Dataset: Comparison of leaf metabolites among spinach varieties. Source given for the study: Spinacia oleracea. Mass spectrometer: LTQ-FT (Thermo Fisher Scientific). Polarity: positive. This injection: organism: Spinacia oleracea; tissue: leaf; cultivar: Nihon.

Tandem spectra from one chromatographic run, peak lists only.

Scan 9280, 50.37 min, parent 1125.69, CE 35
[995.57, 3]
[996.58, 8]
[1039.68, 4]
[1066.53, 37]
[1067.59, 100]
[1097.72, 3]
[1106.81, 8]
[1107.65, 25]

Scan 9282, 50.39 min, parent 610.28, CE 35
[195.07, 14]
[365.21, 11]
[366.25, 13]
[397.24, 69]
[398.24, 96]
[437.24, 12]
[448.20, 85]
[449.19, 100]
[577.27, 11]
[578.24, 32]

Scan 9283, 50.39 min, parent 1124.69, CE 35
[864.48, 2]
[995.49, 6]
[1038.64, 4]
[1065.75, 10]
[1066.62, 100]
[1096.67, 4]
[1106.68, 28]

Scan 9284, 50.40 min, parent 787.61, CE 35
[491.06, 21]
[504.43, 89]
[505.45, 40]
[522.50, 100]
[523.37, 18]
[655.76, 17]
[712.20, 72]
[740.60, 27]
[743.16, 17]
[764.41, 23]

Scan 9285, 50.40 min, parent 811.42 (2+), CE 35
[666.18, 15]
[679.96, 26]
[680.59, 45]
[722.75, 13]
[728.12, 10]
[736.72, 100]
[737.52, 35]
[788.58, 20]
[793.81, 10]
[1165.53, 20]

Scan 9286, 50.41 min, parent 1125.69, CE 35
[996.54, 7]
[1039.65, 3]
[1065.89, 3]
[1066.81, 14]
[1067.59, 100]
[1097.58, 4]
[1107.62, 30]

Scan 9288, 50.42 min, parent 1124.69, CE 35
[864.44, 2]
[995.67, 8]
[1038.61, 5]
[1065.80, 13]
[1066.59, 100]
[1096.75, 3]
[1106.59, 29]

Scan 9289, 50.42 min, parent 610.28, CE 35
[195.13, 16]
[366.24, 14]
[369.11, 9]
[397.20, 60]
[398.17, 98]
[436.18, 11]
[437.16, 12]
[448.25, 71]
[449.19, 100]
[578.17, 32]

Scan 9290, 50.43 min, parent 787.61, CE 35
[234.48, 39]
[504.40, 100]
[505.40, 94]
[520.33, 23]
[521.91, 43]
[527.18, 26]
[553.31, 47]
[559.68, 25]
[740.49, 43]
[741.49, 53]

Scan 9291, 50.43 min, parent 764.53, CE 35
[367.31, 11]
[485.56, 7]
[504.41, 11]
[505.47, 10]
[567.32, 9]
[585.29, 100]
[681.06, 10]
[690.22, 8]
[728.29, 18]
[746.62, 19]

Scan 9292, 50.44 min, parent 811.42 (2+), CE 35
[666.16, 15]
[680.20, 55]
[681.01, 15]
[722.63, 13]
[736.28, 26]
[736.99, 100]
[788.24, 18]
[793.56, 9]
[1164.52, 14]
[1165.53, 18]

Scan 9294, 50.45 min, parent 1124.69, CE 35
[995.60, 7]
[1038.69, 4]
[1065.82, 10]
[1066.59, 100]
[1096.66, 5]
[1106.63, 25]

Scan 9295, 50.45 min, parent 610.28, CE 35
[195.14, 17]
[236.24, 9]
[366.19, 16]
[397.18, 67]
[398.20, 96]
[436.27, 11]
[437.27, 12]
[448.12, 65]
[449.20, 100]
[578.31, 39]

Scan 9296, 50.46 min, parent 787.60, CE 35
[445.29, 16]
[504.28, 98]
[522.25, 100]
[523.33, 19]
[525.29, 13]
[674.43, 22]
[740.77, 38]
[741.72, 15]
[768.73, 23]
[769.63, 31]

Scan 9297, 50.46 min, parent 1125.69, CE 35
[995.64, 2]
[996.64, 8]
[1039.59, 4]
[1065.89, 4]
[1066.79, 32]
[1067.64, 100]
[1097.68, 4]
[1106.69, 5]
[1107.64, 29]

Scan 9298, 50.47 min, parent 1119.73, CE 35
[372.44, 32]
[763.44, 49]
[923.87, 36]
[948.43, 38]
[1008.57, 49]
[1075.67, 72]
[1076.55, 29]
[1089.73, 27]
[1091.63, 100]
[1101.68, 32]

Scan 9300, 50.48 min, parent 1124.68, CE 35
[995.63, 7]
[1038.71, 3]
[1066.50, 100]
[1067.56, 2]
[1096.66, 3]
[1106.61, 28]

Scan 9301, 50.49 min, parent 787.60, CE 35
[350.91, 12]
[465.91, 10]
[504.23, 100]
[505.32, 36]
[522.42, 49]
[603.45, 13]
[740.45, 63]
[741.65, 20]
[768.74, 36]
[769.61, 38]

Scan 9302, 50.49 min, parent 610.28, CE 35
[195.17, 13]
[365.27, 8]
[366.29, 11]
[369.27, 9]
[397.21, 53]
[398.26, 100]
[437.15, 14]
[448.20, 57]
[449.20, 97]
[578.30, 34]

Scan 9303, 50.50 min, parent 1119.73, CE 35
[536.34, 23]
[562.30, 24]
[602.28, 25]
[682.04, 27]
[736.58, 25]
[942.47, 32]
[962.65, 29]
[992.00, 26]
[1075.49, 87]
[1091.64, 100]

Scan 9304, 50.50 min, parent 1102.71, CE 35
[485.35, 26]
[486.17, 27]
[647.43, 38]
[648.25, 23]
[665.29, 72]
[666.41, 100]
[989.37, 12]
[1043.83, 16]
[1044.53, 24]
[1084.57, 59]

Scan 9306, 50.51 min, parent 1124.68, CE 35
[864.56, 3]
[995.67, 8]
[1038.54, 5]
[1066.00, 24]
[1066.60, 100]
[1067.65, 3]
[1096.58, 4]
[1106.57, 29]

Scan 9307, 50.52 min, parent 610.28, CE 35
[195.14, 12]
[365.26, 10]
[366.29, 12]
[369.33, 7]
[397.23, 52]
[398.23, 85]
[437.21, 8]
[448.20, 57]
[449.20, 100]
[578.35, 31]

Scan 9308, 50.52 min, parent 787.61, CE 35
[504.37, 100]
[505.51, 35]
[522.33, 70]
[523.71, 33]
[553.98, 24]
[645.51, 36]
[740.66, 14]
[741.64, 30]
[768.62, 24]
[769.39, 15]

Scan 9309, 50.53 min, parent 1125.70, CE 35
[865.52, 2]
[996.64, 7]
[1039.60, 4]
[1063.74, 2]
[1066.81, 14]
[1067.61, 100]
[1097.38, 4]
[1107.58, 28]

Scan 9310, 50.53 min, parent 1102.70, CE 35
[485.28, 17]
[486.39, 17]
[504.03, 9]
[647.37, 16]
[648.35, 27]
[665.22, 60]
[666.33, 100]
[892.41, 10]
[1044.45, 23]
[1084.58, 47]

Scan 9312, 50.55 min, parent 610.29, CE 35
[195.12, 16]
[366.25, 14]
[369.24, 12]
[397.16, 62]
[398.18, 100]
[436.22, 11]
[437.11, 15]
[448.20, 65]
[449.26, 94]
[578.29, 34]

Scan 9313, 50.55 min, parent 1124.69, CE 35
[995.58, 6]
[1038.53, 4]
[1066.52, 100]
[1067.56, 2]
[1096.62, 3]
[1106.57, 26]

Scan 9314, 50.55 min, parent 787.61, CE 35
[504.40, 53]
[505.42, 100]
[521.44, 21]
[522.49, 27]
[548.18, 29]
[558.49, 30]
[732.44, 19]
[740.78, 21]
[741.72, 33]
[769.47, 41]

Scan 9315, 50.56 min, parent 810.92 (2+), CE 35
[665.99, 15]
[680.03, 51]
[736.53, 100]
[737.38, 8]
[787.79, 8]
[788.54, 10]
[793.19, 10]
[1065.39, 7]
[1164.50, 18]
[1165.45, 12]
